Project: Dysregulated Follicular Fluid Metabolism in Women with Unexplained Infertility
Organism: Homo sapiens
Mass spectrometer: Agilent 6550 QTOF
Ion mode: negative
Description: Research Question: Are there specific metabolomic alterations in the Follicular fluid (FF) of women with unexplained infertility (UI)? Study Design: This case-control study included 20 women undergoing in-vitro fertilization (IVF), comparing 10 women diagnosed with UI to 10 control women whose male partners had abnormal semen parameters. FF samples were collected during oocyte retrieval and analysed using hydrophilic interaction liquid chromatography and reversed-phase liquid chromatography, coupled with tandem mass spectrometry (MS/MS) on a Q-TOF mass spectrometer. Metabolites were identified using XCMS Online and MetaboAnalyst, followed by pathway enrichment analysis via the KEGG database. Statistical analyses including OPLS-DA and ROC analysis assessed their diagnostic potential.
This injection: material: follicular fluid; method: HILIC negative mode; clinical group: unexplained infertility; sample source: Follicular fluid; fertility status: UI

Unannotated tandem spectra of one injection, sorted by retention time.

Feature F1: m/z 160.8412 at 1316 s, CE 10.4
# peak_mz	Abund %
118.0275	6
119.0118	27
141.8601	25
160.8416	100

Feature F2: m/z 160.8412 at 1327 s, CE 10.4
# peak_mz	Abund %
116.9116	10
160.8401	100

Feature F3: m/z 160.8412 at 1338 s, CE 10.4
# peak_mz	Abund %
160.8380	100

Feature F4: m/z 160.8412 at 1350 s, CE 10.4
# peak_mz	Abund %
118.0238	25
118.9166	7
119.1522	6
160.8419	100

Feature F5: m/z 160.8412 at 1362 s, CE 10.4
# peak_mz	Abund %
120.9378	14
143.8480	18
160.8384	100

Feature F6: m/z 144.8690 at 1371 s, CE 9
# peak_mz	Abund %
102.9007	19
102.9412	57
102.9691	100
144.8699	91

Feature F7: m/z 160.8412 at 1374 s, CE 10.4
# peak_mz	Abund %
116.9209	39
131.8533	12
160.8400	100
